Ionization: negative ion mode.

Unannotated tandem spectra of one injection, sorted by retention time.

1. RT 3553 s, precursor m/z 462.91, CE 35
161.07 29
162.92 40
218.84 74
220.96 58
394.83 29
402.80 41
404.06 252
404.81 999
405.93 189
417.15 35

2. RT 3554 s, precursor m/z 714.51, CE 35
255.29 300
279.20 999
280.21 158
452.33 165
646.77 40
655.74 37
656.80 67
657.79 56
667.87 55
668.64 47

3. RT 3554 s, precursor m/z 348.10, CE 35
206.96 973
207.98 46
278.96 62
280.98 21
290.83 394
304.03 999
305.03 75

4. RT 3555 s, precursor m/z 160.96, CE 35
124.91 943
125.98 43
131.16 59
160.99 999

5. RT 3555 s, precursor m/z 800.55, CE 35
662.54 34
664.21 53
730.17 34
738.21 26
739.26 35
740.35 999
741.46 412
753.36 57
754.49 71
781.13 26

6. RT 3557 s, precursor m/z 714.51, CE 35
255.19 286
279.20 999
280.29 155
452.19 180
453.26 54
646.65 37
655.81 40
656.84 58
666.61 44
667.73 39

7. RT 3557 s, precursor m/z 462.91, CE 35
160.99 20
218.85 42
220.24 22
220.98 43
403.87 119
404.91 999
405.80 125
415.85 37
416.80 22
420.17 29

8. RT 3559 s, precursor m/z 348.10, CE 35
206.98 959
208.00 59
278.88 52
280.96 22
290.87 385
304.03 999
305.10 57

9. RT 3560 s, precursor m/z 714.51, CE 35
255.24 270
256.16 42
279.18 999
280.21 158
452.16 205
644.63 31
654.75 42
655.83 35
656.82 58
668.24 29

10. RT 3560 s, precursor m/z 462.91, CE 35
161.02 33
218.98 71
220.97 64
394.89 39
403.22 58
403.99 185
404.84 999
405.89 212
418.16 31
445.01 41

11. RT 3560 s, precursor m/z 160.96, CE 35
88.70 14
116.09 27
124.86 590
125.88 18
130.48 16
131.85 27
132.64 25
160.94 999

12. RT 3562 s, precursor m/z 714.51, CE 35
255.22 290
256.34 35
279.22 999
280.28 170
452.23 163
644.74 35
655.86 57
656.85 52
657.93 56
669.12 43

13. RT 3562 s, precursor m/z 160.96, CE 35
58.88 17
113.15 20
113.95 17
116.19 107
124.98 454
161.05 999

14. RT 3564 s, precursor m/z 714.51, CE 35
255.19 295
256.21 37
279.19 999
280.28 141
452.22 174
453.19 36
644.89 39
655.88 50
656.72 45
657.88 63

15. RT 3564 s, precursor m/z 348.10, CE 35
207.02 894
208.10 55
278.97 58
281.00 33
290.87 370
304.06 999
305.04 72

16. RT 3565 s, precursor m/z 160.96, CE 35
99.02 20
115.76 48
118.96 35
124.98 474
127.09 22
131.84 23
133.03 29
142.80 41
145.77 33
160.86 999

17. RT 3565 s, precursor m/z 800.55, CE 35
662.40 22
729.85 24
730.52 25
731.51 23
732.47 36
738.41 37
740.26 999
741.39 257
753.14 33
754.08 46

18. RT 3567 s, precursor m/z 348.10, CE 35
206.95 999
208.06 44
278.88 56
290.89 344
304.02 963
304.96 72

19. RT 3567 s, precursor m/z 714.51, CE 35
255.19 331
256.34 52
279.16 999
280.20 109
452.27 131
644.61 35
655.74 30
656.64 41
657.76 44
666.59 32

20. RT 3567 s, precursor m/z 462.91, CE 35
160.96 28
218.88 46
221.01 36
394.89 39
403.09 27
403.81 112
404.80 999
405.88 127
415.79 32
417.37 28

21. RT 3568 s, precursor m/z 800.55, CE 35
662.51 27
664.76 24
730.29 21
731.33 28
732.58 24
740.31 999
741.41 286
752.42 36
753.53 60
754.42 46

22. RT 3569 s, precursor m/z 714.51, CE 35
255.33 266
256.32 32
279.16 999
280.24 174
452.26 135
656.77 29
657.84 36
667.24 32
668.03 31
697.17 24

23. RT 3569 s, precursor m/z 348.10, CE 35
206.99 945
207.99 55
278.85 71
280.89 23
290.87 398
303.99 999
304.97 70

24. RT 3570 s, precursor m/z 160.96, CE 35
124.93 574
130.83 126
132.00 70
141.05 59
160.85 999

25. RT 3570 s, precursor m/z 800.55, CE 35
662.22 27
716.49 25
730.54 37
732.57 22
738.36 33
740.32 999
741.39 263
752.73 47
753.57 23
754.61 59

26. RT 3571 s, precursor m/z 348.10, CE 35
206.99 999
208.10 79
278.87 64
290.88 331
303.98 948
304.92 71

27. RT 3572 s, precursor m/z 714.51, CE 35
255.15 237
256.22 34
279.22 999
280.20 181
452.27 164
453.30 25
656.84 41
657.79 69
667.51 31
668.57 43

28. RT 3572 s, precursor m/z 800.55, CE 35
731.50 26
732.53 26
740.28 999
741.26 276
752.89 33
753.74 20
754.41 35
755.20 23
782.35 22

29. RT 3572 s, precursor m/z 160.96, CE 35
72.78 44
96.91 57
115.80 106
124.91 814
142.02 72
143.13 38
160.90 999

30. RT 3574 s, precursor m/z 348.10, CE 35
207.01 999
208.06 41
278.88 59
280.96 25
290.85 357
304.08 963
305.09 50

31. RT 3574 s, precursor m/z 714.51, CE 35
255.25 269
256.34 42
279.21 999
280.29 156
452.11 175
453.26 43
656.66 74
657.89 44
667.39 35
668.16 44

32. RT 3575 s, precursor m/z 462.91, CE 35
162.95 26
218.92 77
221.02 57
394.71 42
402.94 30
404.05 159
404.84 999
405.78 152
415.65 24
418.98 29

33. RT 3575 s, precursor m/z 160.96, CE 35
59.97 30
83.17 20
93.77 20
102.81 38
124.99 569
126.00 20
131.16 29
133.15 47
142.92 20
160.99 999

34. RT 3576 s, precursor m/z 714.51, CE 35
255.16 273
256.12 54
279.19 999
280.24 137
452.12 175
655.78 60
656.77 59
657.87 58
667.71 51
668.95 42

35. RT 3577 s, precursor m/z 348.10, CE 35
206.96 959
208.10 42
278.91 57
290.83 367
304.05 999
305.17 79

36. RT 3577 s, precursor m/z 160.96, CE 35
116.92 24
124.90 538
126.90 64
133.09 30
160.93 999

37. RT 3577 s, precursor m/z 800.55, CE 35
664.40 31
730.39 49
732.42 23
738.22 26
740.27 999
741.37 363
752.84 45
753.71 33
780.99 29

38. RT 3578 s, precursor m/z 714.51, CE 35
255.31 247
256.32 45
279.20 999
280.18 120
452.17 147
644.44 44
655.79 58
656.83 43
657.83 47
667.58 37

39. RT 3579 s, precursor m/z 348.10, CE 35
207.08 939
208.03 59
278.90 52
280.86 20
290.91 373
304.04 999
305.15 71

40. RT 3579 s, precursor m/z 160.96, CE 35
116.09 52
124.88 673
125.87 36
126.88 43
131.07 39
145.44 43
160.98 999

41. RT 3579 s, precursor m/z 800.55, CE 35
662.36 29
664.41 24
730.42 57
738.27 23
740.28 999
741.31 188
752.84 32
753.79 33
755.02 27

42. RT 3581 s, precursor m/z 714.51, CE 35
255.19 233
256.23 27
279.14 999
280.22 181
452.20 149
654.49 34
655.94 43
656.74 37
657.90 55
668.49 26

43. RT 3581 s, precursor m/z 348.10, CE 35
206.97 928
208.08 36
278.87 42
290.84 350
304.02 999
305.10 68

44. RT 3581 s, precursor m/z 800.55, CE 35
664.71 30
713.88 32
732.02 45
732.72 20
740.28 999
741.32 246
754.41 24
780.77 26

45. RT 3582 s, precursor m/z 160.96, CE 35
58.80 31
89.03 59
92.86 40
113.80 26
114.77 52
116.04 56
124.97 638
143.83 31
160.99 999

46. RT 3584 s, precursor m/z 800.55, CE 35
664.67 20
730.32 64
731.45 24
732.73 40
738.32 23
740.26 999
741.43 266
752.70 40
753.76 66
754.76 48

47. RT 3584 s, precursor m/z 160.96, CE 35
72.87 50
101.13 21
115.93 33
124.98 707
127.06 23
131.07 39
134.01 28
142.83 21
160.92 999

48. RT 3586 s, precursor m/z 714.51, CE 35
255.20 263
279.17 999
280.18 165
452.10 203
453.19 45
576.42 30
655.80 42
656.72 37
657.65 39
668.91 30

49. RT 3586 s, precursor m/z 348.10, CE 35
207.00 878
208.07 40
278.89 51
280.85 22
290.83 362
303.94 999
305.04 59

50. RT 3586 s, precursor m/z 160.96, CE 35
115.02 17
117.97 21
121.10 13
124.99 347
126.23 17
131.01 17
132.82 17
142.88 29
160.92 999

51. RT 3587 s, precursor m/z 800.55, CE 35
662.60 23
730.43 57
731.62 40
732.66 35
738.38 25
740.29 999
741.27 250
752.92 36
753.77 41
754.75 30

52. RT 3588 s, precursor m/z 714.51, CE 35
255.24 280
256.28 66
279.19 999
280.29 177
452.21 145
645.83 41
655.89 41
657.95 50
667.49 39
668.40 41

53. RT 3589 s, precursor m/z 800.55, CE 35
730.68 39
731.47 25
740.29 999
741.32 312
753.68 34
754.71 31

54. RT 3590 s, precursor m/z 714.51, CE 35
255.14 281
279.29 999
280.31 148
452.18 168
476.22 36
655.78 50
656.71 37
657.80 38
667.67 52
668.71 39

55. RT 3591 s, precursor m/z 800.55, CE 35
662.55 25
730.37 42
731.47 22
738.53 48
740.26 999
741.23 185
752.79 64
753.94 48
754.75 30

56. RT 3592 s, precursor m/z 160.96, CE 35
73.72 37
124.94 379
126.04 24
126.77 65
160.98 999

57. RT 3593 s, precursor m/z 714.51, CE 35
255.19 298
256.17 53
279.18 999
280.27 132
452.16 158
644.61 53
655.79 61
656.74 45
657.82 41
667.65 47

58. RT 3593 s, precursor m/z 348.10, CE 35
206.97 999
208.03 55
278.91 61
290.93 372
303.98 984
305.07 73

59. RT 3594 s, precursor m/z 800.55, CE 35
599.46 21
664.67 22
730.41 34
731.51 29
740.32 999
741.41 286
752.88 35
753.84 40

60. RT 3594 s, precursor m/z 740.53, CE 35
241.03 142
279.32 686
280.30 106
281.19 999
282.28 134
476.13 147
602.74 108
670.87 187
672.66 185
693.09 198

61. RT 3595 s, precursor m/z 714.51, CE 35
255.23 300
256.30 47
279.23 999
280.28 174
434.12 28
452.30 169
655.97 40
656.90 38
657.76 62
668.27 37

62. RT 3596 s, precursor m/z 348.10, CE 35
206.95 999
207.98 50
278.87 50
290.89 353
304.02 961
305.07 76

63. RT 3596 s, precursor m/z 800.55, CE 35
662.59 21
714.50 28
730.45 68
731.41 28
740.28 999
741.30 284
752.81 44
753.81 68

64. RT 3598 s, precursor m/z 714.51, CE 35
255.20 309
256.19 52
279.17 999
280.22 131
452.26 161
453.30 29
476.25 28
656.71 35
657.85 39
668.12 34

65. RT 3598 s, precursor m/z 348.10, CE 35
207.01 935
208.03 44
278.91 67
281.00 21
290.89 334
304.05 999
305.05 63

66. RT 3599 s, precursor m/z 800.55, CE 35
663.09 22
730.32 47
731.26 30
732.77 45
740.33 999
741.37 288
752.86 34
754.14 50
755.09 39

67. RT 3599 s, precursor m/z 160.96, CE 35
124.96 376
125.86 241
131.01 45
144.99 35
160.85 999

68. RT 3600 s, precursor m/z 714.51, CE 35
255.25 279
256.26 25
279.16 999
280.27 165
452.16 188
655.84 30
656.71 35
657.81 39
667.32 28
668.56 30

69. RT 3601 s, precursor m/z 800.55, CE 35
662.40 26
730.34 53
731.26 28
732.25 39
738.26 29
740.26 999
741.31 270
752.80 39
753.68 32
754.31 27

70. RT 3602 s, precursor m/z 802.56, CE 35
664.53 38
732.85 26
740.32 953
741.34 519
742.36 999
743.33 196
755.89 34
756.62 35

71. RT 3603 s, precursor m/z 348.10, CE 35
207.02 932
208.11 40
278.90 48
280.81 25
290.86 371
304.01 999
305.03 62

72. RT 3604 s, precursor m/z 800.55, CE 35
664.68 33
730.41 34
731.39 45
738.10 24
740.26 999
741.28 250
748.22 21
752.81 20
753.67 27
754.73 31

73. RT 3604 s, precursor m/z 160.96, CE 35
92.76 22
117.09 77
120.96 18
124.85 545
129.85 14
130.85 38
160.85 999

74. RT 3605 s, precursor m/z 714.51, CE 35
255.18 258
256.32 45
279.20 999
280.33 109
452.11 120
576.33 21
655.89 36
656.81 43
657.70 32
667.75 24

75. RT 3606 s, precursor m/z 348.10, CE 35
207.01 962
208.03 47
278.92 53
280.86 26
290.87 340
304.05 999
305.17 78

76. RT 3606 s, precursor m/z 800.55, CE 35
664.55 25
730.28 42
731.38 28
740.28 999
741.38 282
754.24 30
755.24 28

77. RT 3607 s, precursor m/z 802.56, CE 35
666.63 20
732.59 30
740.33 999
741.33 444
742.32 872
743.28 218
754.38 39
755.49 37
756.20 26

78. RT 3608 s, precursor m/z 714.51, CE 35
255.25 253
256.18 34
279.22 999
280.27 170
452.24 184
453.21 29
644.65 30
654.77 27
655.85 32
657.89 41

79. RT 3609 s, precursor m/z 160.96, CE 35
73.13 52
84.86 27
96.99 33
99.01 25
115.84 23
124.96 439
125.84 26
131.01 38
146.19 57
160.96 999

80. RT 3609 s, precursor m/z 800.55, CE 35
664.57 21
730.45 43
732.50 25
740.25 999
741.29 327
752.69 28
753.76 33
754.72 37

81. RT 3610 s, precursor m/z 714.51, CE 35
255.17 235
256.25 27
279.15 999
280.24 139
452.25 153
656.73 42
657.92 37
668.86 24

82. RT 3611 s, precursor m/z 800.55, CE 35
730.38 23
732.57 24
740.24 999
741.36 253
754.93 35

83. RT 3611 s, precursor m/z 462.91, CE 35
218.95 29
220.94 37
394.98 25
402.82 30
403.79 110
404.82 999
405.92 173
415.07 24
417.33 33
445.19 26

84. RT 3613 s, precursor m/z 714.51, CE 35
255.13 268
256.13 31
279.22 999
280.27 160
452.21 185
453.24 24
476.26 27
656.75 49
657.86 40
667.87 32

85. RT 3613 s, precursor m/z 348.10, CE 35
207.01 892
208.04 41
278.92 50
280.82 27
290.87 362
303.97 999
305.06 71
329.16 21

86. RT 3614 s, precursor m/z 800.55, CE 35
730.57 39
731.46 48
732.54 24
740.33 999
741.34 280
752.59 43
753.73 45
754.88 60
756.66 24

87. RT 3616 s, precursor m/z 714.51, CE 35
255.23 256
256.09 50
279.16 999
280.26 172
434.30 21
452.24 165
656.68 47
666.60 27
667.61 36
668.73 36

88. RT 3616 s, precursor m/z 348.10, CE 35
207.02 970
208.15 48
278.92 43
290.90 385
304.03 999
305.12 73
320.85 22

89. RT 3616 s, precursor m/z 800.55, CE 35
730.51 33
732.23 28
738.48 26
740.28 999
741.36 237
752.42 32
753.34 36
754.35 23
754.99 30

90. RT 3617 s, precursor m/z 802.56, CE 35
664.54 26
666.37 27
732.62 31
740.26 999
741.32 457
742.29 900
743.29 168
755.41 41
756.21 30
783.23 23

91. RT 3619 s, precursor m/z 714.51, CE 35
255.27 288
256.29 53
279.23 999
280.27 151
452.25 208
453.34 36
644.62 40
654.68 31
655.73 25
696.42 23

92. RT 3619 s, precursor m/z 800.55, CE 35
730.52 48
731.49 27
732.51 28
740.29 999
741.44 195
752.44 26
754.61 32
755.82 25

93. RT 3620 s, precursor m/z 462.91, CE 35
218.82 55
220.95 30
394.97 20
402.89 26
403.80 118
404.81 999
405.85 125
417.76 30
447.38 33

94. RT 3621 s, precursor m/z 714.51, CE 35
255.25 257
256.11 26
279.20 999
280.34 165
452.08 190
453.34 32
476.07 51
644.39 25
656.79 36
667.36 29

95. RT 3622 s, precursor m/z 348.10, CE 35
206.98 999
208.01 56
278.93 62
281.02 22
290.84 355
304.05 938
305.11 76

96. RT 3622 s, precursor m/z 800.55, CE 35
662.59 22
730.35 63
731.36 32
740.30 999
741.36 286
754.27 60
755.09 27

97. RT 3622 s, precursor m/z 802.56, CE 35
664.37 34
732.41 39
740.31 999
741.45 590
742.35 876
743.35 187
755.28 26
756.35 40
782.78 26

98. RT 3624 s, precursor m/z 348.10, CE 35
206.95 999
207.99 47
278.87 53
281.01 26
290.85 410
304.02 971
304.99 88

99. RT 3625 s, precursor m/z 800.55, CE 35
715.62 24
730.25 46
731.14 28
732.44 41
740.28 999
741.32 307
753.78 28
754.72 31

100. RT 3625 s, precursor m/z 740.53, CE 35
279.15 586
280.39 135
281.31 999
282.24 110
476.27 114
478.21 64
671.63 62
672.66 63
692.60 98
693.85 85

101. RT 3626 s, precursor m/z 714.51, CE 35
255.16 267
256.27 48
279.20 999
280.26 112
452.15 189
644.55 29
646.54 23
656.91 27
667.69 27

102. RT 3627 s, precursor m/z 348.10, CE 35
206.99 914
208.05 53
278.97 50
281.07 20
290.84 340
304.02 999
305.03 101
329.17 29

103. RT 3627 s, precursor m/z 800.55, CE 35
730.40 51
731.50 37
732.54 26
738.35 20
740.30 999
741.27 227
753.05 35
754.21 31
754.96 30

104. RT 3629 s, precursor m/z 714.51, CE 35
255.35 346
256.25 40
279.27 999
280.32 153
452.21 173
453.21 25
476.36 34
656.64 37
667.52 24
668.45 49

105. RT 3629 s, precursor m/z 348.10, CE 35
206.96 966
208.08 42
278.83 62
280.94 25
290.80 368
304.03 999
305.07 107

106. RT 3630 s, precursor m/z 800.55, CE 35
664.43 21
730.40 43
731.40 58
732.57 30
738.33 25
740.29 999
741.27 288
752.44 23
753.34 37

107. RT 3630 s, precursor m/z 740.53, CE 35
277.21 82
279.16 540
280.24 96
281.22 999
282.26 128
476.24 91
478.26 70
692.80 87
694.01 112
696.83 60

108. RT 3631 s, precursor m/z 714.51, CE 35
255.18 308
256.22 42
279.21 999
280.27 172
452.16 147
453.23 22
476.23 42
667.31 41
668.50 35

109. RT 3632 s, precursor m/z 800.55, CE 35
716.71 20
730.45 45
731.35 20
732.49 23
738.35 28
740.26 999
741.37 299
752.67 25
753.47 24
754.39 27

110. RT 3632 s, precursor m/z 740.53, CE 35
277.19 77
279.21 645
280.17 107
281.16 999
282.22 119
476.22 167
670.72 83
671.55 67
693.24 124
694.06 68

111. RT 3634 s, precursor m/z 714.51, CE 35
255.23 253
256.15 29
279.17 999
280.32 144
452.25 176
453.24 29
644.45 20
656.77 29
667.01 21
667.91 20

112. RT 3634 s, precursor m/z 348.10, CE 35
207.02 968
208.06 40
278.97 50
280.94 31
290.86 388
304.01 999
305.02 68
321.03 20

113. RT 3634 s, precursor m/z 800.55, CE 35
662.70 36
730.37 28
731.76 28
740.29 999
741.31 195
752.52 21
753.66 32
754.85 42

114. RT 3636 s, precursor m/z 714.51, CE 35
255.19 294
256.26 40
279.16 999
280.19 161
452.15 229
453.29 48
668.00 50
668.75 23

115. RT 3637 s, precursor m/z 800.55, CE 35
730.44 32
731.28 29
731.98 21
740.31 999
741.46 175
754.61 44

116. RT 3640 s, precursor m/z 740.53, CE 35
279.26 852
280.29 149
281.21 999
282.27 226
476.33 229
478.26 159
504.22 80
670.73 88
672.64 159
693.18 108

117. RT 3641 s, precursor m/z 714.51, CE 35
255.17 341
256.20 39
279.17 999
280.19 176
452.10 195
453.19 33
646.66 28
656.51 41
666.71 37
667.66 31

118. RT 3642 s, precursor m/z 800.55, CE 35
277.30 23
664.66 26
730.39 56
731.40 38
740.23 999
741.40 251
753.28 20
754.18 44
